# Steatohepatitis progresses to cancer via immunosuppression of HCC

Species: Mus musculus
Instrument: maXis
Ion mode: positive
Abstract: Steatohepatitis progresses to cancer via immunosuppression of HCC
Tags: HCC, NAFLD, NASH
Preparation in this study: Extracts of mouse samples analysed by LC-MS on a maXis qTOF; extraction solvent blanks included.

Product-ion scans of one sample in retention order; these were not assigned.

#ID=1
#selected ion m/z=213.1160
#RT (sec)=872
      m/z     int %
===================
  213.116       100
   94.057         9
  130.091         9
  132.092         9
  175.114         8
   84.081         8
  130.063         7
  197.111         6
  131.091         5

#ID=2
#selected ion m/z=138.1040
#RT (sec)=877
      m/z     int %
===================
  138.105       100
   98.060         5

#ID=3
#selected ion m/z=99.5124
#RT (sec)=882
      m/z     int %
===================
   97.010       100
   88.005        35
   98.007        29
   87.004        18
   78.998        12
   96.011         7

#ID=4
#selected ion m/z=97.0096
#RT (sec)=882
      m/z     int %
===================
   87.005       100
   88.005        35
   97.007        35
   86.006        19
   79.936        14
   78.000        12
   85.005        12
   95.031        10

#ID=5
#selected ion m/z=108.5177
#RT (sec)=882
      m/z     int %
===================
   87.004       100
   96.009        92
   98.014        35
   77.996        15
   97.009        11
   86.006        10
  105.014         8
   95.011         7
   99.015         6
   87.105         6
   89.010         5
  100.013         5
   99.947         4

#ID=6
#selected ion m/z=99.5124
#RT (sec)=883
      m/z     int %
===================
   97.009       100
   87.003        87
   96.008        56
   88.004        54
   98.007        23
   78.998        12
   77.996         6
   89.002         6
   97.081         5

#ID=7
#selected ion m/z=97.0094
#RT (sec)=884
      m/z     int %
===================
   87.003       100
   90.943        20
   86.006        12
   77.986         9

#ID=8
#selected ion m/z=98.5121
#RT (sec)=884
      m/z     int %
===================
   87.004       100
   96.009        94
   97.009        40
   88.005        14
   90.950        12
   79.016         7
   95.013         7
   86.006         5
   95.031         5
   96.989         5

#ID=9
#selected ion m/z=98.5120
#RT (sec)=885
      m/z     int %
===================
   96.010       100
   87.004        88
   97.008        41
   88.004        16
   86.970        10
   95.027         9
   95.912         6
   92.947         5

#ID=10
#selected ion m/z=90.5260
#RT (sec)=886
      m/z     int %
===================
   87.003       100
   88.022        32
   88.004        27
   77.998        15

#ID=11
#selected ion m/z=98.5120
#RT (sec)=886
      m/z     int %
===================
   96.009       100
   87.004        39
   97.009        23
   90.009        12
   77.996        11
   88.004         8
   95.019         5
   88.026         5

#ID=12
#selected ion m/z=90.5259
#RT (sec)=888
      m/z     int %
===================
   87.003       100
   88.024         9
   79.019         9
   77.998         8
   88.005         5

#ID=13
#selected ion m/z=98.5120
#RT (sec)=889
      m/z     int %
===================
   87.004       100
   96.010        96
   77.999        29
   95.011        20
   97.009        19
   86.007        10
   90.948        10

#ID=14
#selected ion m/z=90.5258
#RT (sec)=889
      m/z     int %
===================
   87.004       100
   88.023        24
   77.999        13
   88.003         5
   82.025         4

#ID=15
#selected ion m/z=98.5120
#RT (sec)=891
      m/z     int %
===================
   87.004       100
   96.009        75
   95.013         9
   77.999         7
   97.011         6
   86.007         5
   90.949         5

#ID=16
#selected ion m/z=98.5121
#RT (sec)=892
      m/z     int %
===================
   87.003       100
   96.009        77
   90.946         9
   86.003         5

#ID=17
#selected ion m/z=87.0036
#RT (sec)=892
      m/z     int %
===================
   87.004       100
   75.009        66
   84.015        58

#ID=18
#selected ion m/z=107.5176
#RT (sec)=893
      m/z     int %
===================
   93.021       100
   86.005        56
   84.013        42
   95.011        28
   87.004        12
   85.948        10
  104.016        10
   77.997         9
   94.022         9
  105.029         8
   96.012         8
   97.954         7
   98.015         7
   77.000         5
   82.976         5

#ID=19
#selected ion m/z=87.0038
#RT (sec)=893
      m/z     int %
===================
   84.015       100
   87.003        83
   77.002        58
   75.009        33

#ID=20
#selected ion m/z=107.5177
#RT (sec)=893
      m/z     int %
===================
   86.006       100
   93.020        99
   95.011        33
   87.004        17
   77.001        12
   94.015        12
  104.035        11
  104.020        11
  103.957         6
   96.005         5

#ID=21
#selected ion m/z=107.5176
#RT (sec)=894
      m/z     int %
===================
   86.007       100
   93.020        87
   99.014        32
   95.014        31
   75.010        26
   85.993        17
   87.003        16
   98.013        15
  102.027        14
   81.999        12
   90.904        10
   99.951         8
   82.977         7

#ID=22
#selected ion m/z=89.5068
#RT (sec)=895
      m/z     int %
===================
   87.004       100
   86.007        10
   77.999         6

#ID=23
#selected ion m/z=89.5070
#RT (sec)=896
      m/z     int %
===================
   87.004       100
   86.006        12

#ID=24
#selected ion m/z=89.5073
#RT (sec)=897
      m/z     int %
===================
   87.004       100
   77.998         9
   86.005         6

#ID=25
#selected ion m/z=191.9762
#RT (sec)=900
      m/z     int %
===================
  121.969       100
  164.989        64
  158.963        45
  172.981        42
  151.979        41
  146.978        39
   88.951        38
  167.980        38
  148.993        36
  123.964        33
  132.959        32
  191.976        26
  175.960        25
  135.044        23
  179.059        23
  151.150        22
  170.975        22
   76.932        21
  116.960        20
  187.986        20
   95.081        20
  147.121        20
  150.971        20
  153.946        20
  163.074        20
  148.944        19
  153.978        18
  176.082        18

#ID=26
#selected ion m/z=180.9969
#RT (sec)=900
      m/z     int %
===================
  113.964       100
  159.970        73
  131.975        68
   97.969        58
  141.959        39
  111.971        12
   90.947         8
   82.062         8
  129.982         8
   98.972         8
   95.972         7
  139.969         7
  125.965         7
  160.973         7
  162.006         6
  115.979         6
  108.088         6
  155.976         5
  158.051         5
  134.998         5
  164.909         5
  149.987         5
  134.972         5
   95.042         4
  122.109         4
  113.944         4
  142.973         4
   84.958         4
